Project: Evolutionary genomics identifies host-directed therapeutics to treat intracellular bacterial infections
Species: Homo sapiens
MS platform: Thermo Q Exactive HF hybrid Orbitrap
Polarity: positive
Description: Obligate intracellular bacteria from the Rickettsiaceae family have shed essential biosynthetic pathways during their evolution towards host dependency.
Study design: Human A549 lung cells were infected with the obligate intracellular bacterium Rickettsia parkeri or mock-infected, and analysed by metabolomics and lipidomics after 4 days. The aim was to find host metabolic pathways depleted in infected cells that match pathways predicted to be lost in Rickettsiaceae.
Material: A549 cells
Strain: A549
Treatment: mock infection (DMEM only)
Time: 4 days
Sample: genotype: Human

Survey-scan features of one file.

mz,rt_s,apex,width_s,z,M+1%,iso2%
389.214,494,1.1e6,3,1,18,-
515.219,494,6.5e5,5,1,29,-
197.090,494,6.0e5,3,-,-,-
206.102,494,4.7e5,3,-,-,-
268.127,494,4.6e5,4,-,-,-
231.055,494,2.3e5,3,-,-,-
175.108,494,2.6e6,3,1,8,-
164.029,494,2.1e6,4,-,-,-
305.069,494,4.7e5,3,-,-,-
340.148,494,3.9e5,2,-,-,-
329.218,494,3.6e5,4,1,18,-
142.047,495,3.0e5,3,-,-,-
283.988,495,2.7e5,3,-,-,-
406.132,495,1.6e6,3,1,17,-
114.066,495,1.3e6,8,-,-,-
332.121,495,6.5e5,3,-,-,-
579.296,495,5.4e5,5,1,33,-
373.281,495,4.7e5,3,-,-,-
84.044,495,3.9e5,6,-,-,-
291.082,495,3.6e5,3,-,-,-
382.245,495,2.9e5,4,-,-,-
195.080,496,1.0e6,3,-,-,-
114.091,496,9.0e5,13,-,-,-
314.138,496,3.1e5,2,-,-,-
290.182,496,2.6e5,3,-,-,-
270.164,496,2.5e5,3,-,-,-
298.004,496,2.5e5,4,-,-,-
156.964,496,1.0e6,6,-,-,-
330.139,496,6.3e5,3,1,18,-
77.039,496,4.2e5,6,-,-,-
384.150,496,4.1e5,3,-,-,-
174.089,496,3.0e5,3,-,-,-
292.127,496,2.5e5,8,-,-,-
279.686,496,7.3e5,5,2,36,-
262.128,496,5.5e5,5,1,16,-
70.065,496,3.5e5,5,-,-,-
196.180,496,2.3e5,20,-,-,-
100.076,497,2.0e6,5,-,-,-
244.129,497,1.1e6,3,1,9,-
102.128,497,6.1e5,27,-,-,-
130.061,497,3.1e5,3,-,-,-
278.117,497,1.3e6,3,1,12,-
270.145,498,2.7e6,6,1,14,-
316.234,498,9.7e5,4,1,18,-
269.112,498,9.4e5,5,1,14,-
590.290,498,5.1e5,3,1,26,-
118.086,498,2.0e6,10,-,-,-
342.166,498,9.4e5,8,1,21,-
330.166,498,4.8e5,3,1,18,-
156.093,498,3.5e5,3,-,-,-
343.198,498,3.0e5,6,-,-,-
223.075,499,3.3e5,4,-,-,-
318.166,499,1.0e6,3,1,14,-
430.302,499,7.4e5,4,1,23,-
345.188,499,6.3e5,3,-,-,-
657.235,499,3.7e5,10,1,28,-
391.237,499,2.5e5,4,-,-,-
232.129,499,2.3e5,4,-,-,-
400.219,499,5.3e5,3,1,22,-
100.021,500,2.4e5,2,-,-,-
183.074,500,8.9e5,3,1,7,-
116.016,500,5.4e5,4,-,-,-
371.192,500,4.9e5,4,1,20,-
157.170,500,4.8e5,5,-,-,-
223.012,500,4.6e5,4,-,-,-
144.011,500,3.6e5,3,-,-,-
255.095,500,3.1e5,3,-,-,-
180.048,500,2.8e5,4,-,-,-
296.124,500,2.4e5,5,-,-,-
88.022,500,2.3e5,5,-,-,-
214.099,501,5.1e5,13,-,-,-
401.203,501,3.4e5,5,-,-,-
401.287,501,3.3e5,4,-,-,-
276.155,501,3.0e5,5,-,-,-
608.351,501,2.5e6,4,2,67,-
311.124,501,1.9e6,5,1,16,-
114.066,501,1.5e6,4,-,-,-
300.192,501,8.2e5,3,1,16,-
232.165,501,7.5e5,5,1,11,-
297.108,501,6.4e5,3,1,10,-
601.334,501,6.2e5,8,-,-,-
373.255,501,5.2e5,4,1,17,-
304.161,501,2.7e5,4,-,-,-
100.076,501,2.0e6,3,-,-,-
214.074,501,3.4e5,23,-,-,-
214.031,501,3.0e5,4,-,-,-
204.044,502,1.5e6,3,1,6,-
368.229,502,4.2e5,3,-,-,-
333.105,502,4.2e5,4,-,-,-
201.030,502,1.7e6,3,-,-,-
265.121,502,1.6e6,3,1,10,-
106.086,502,1.3e6,29,-,-,-
74.096,502,1.1e6,7,-,-,-
84.081,502,1.1e6,4,-,-,-
362.138,502,7.8e5,3,1,16,-
639.328,502,7.6e5,3,1,31,-
456.318,502,7.1e5,5,1,23,-
274.151,502,4.3e5,2,-,-,-
328.115,502,3.9e5,4,-,-,-
326.182,502,3.6e5,3,-,-,-
303.166,502,3.5e5,4,-,-,-
227.100,502,3.4e5,3,-,-,-
863.959,502,3.4e5,5,2,91,-
129.102,502,2.8e5,4,-,-,-
427.265,502,2.6e5,3,-,-,-
290.171,502,2.5e5,3,-,-,-
120.003,503,5.0e5,6,-,-,-
383.190,503,3.0e5,2,-,-,-
159.030,503,2.4e5,17,-,-,-
246.156,503,1.7e6,4,1,9,-
250.085,503,2.8e5,4,-,-,-
247.129,504,2.6e6,3,-,-,-
136.062,504,4.9e5,26,-,-,-
471.256,504,3.0e5,2,-,-,-
422.106,504,2.5e6,4,1,15,-
401.214,504,1.1e6,3,1,15,-
459.182,504,8.7e5,3,1,13,-
269.113,504,7.4e5,3,1,17,-
258.110,504,6.6e5,4,1,16,-
257.173,504,6.5e5,4,2,21,-
562.191,504,6.5e5,3,1,17,-
393.249,504,3.7e5,5,1,39,-
315.203,504,2.5e5,4,-,-,-
789.274,505,2.0e6,3,1,31,9
222.097,505,1.8e6,3,1,8,-
204.087,505,1.3e6,3,1,9,-
366.139,505,8.6e5,3,1,14,-
138.055,505,7.3e5,4,-,-,-
101.531,505,6.9e5,4,-,-,-
302.136,505,5.6e5,3,-,-,-
101.533,505,4.6e5,3,-,-,-
186.076,505,4.1e5,3,-,-,-
316.234,505,2.9e5,3,-,-,-
88.112,505,2.8e5,40,-,-,-
96.044,505,2.5e5,5,-,-,-
268.127,506,1.8e6,3,1,13,-
64.016,506,1.2e6,8,-,-,-
629.287,506,6.3e5,3,1,27,-
526.090,506,2.6e5,3,-,-,-
74.096,506,1.2e6,2,1,5,-
757.704,506,5.8e5,3,3,123,-
264.101,506,4.5e5,3,-,-,-
651.269,506,4.3e5,3,1,29,-
262.176,506,4.3e5,5,-,-,-
144.066,506,3.0e5,6,-,-,-
180.087,506,2.9e5,4,-,-,-
387.187,506,2.7e5,4,-,-,-
147.076,506,2.5e5,4,-,-,-
100.076,506,2.0e6,3,-,-,-
162.076,506,1.1e6,5,1,7,-
362.086,506,3.1e5,5,-,-,-
300.155,507,3.3e5,11,-,-,-
359.240,507,2.7e5,3,-,-,-
310.140,508,2.9e6,3,1,14,-
74.096,508,1.1e6,3,-,-,-
332.121,508,1.0e6,3,1,15,-
241.658,508,5.8e5,5,2,35,-
387.271,508,4.6e5,5,1,19,-
416.286,508,3.1e5,4,-,-,-
339.164,508,2.9e5,3,-,-,-
341.182,508,7.4e5,8,-,-,-
316.150,508,6.9e5,3,1,17,-
252.144,508,6.0e5,4,-,-,-
265.089,508,4.6e5,3,-,-,-
90.977,508,2.8e5,6,-,-,-
74.060,508,2.5e5,8,-,-,-
274.139,509,1.0e6,3,1,13,-
213.084,509,9.2e5,3,-,-,-
267.095,509,5.2e5,3,-,-,-
61.277,509,3.1e5,3,-,-,-
64.016,509,1.1e6,3,-,-,-
142.948,509,7.7e5,10,-,-,-
577.002,509,2.7e5,5,3,122,-
164.930,509,4.0e5,6,-,-,-
287.244,509,3.2e5,4,-,-,-
262.907,509,2.8e5,3,-,-,-
214.101,510,5.4e5,9,-,-,-
214.080,511,6.4e5,10,-,-,-
418.209,511,4.6e5,3,1,21,-
184.985,511,3.9e5,3,-,-,-
375.238,511,1.2e6,4,1,19,-
373.208,511,8.6e5,3,1,16,-
175.102,511,5.6e5,2,-,-,-
474.267,511,3.4e5,5,1,22,-
287.117,511,2.1e6,4,1,10,-
218.067,511,1.1e6,3,-,-,-
188.035,511,7.5e5,4,-,-,-
170.078,511,4.8e5,3,-,-,-
246.156,511,4.1e5,4,-,-,-
315.166,511,3.2e5,3,-,-,-
168.066,511,3.0e5,3,-,-,-
232.157,511,2.6e5,3,-,-,-
370.239,511,2.4e5,3,-,-,-
369.181,512,2.8e6,3,1,9,14
123.055,512,2.4e6,47,-,-,-
100.076,512,2.1e6,14,-,-,-
173.092,512,2.0e6,5,-,-,-
195.079,512,1.6e6,3,-,-,-
304.161,512,1.6e6,3,1,10,-
169.072,512,1.3e6,3,-,-,-
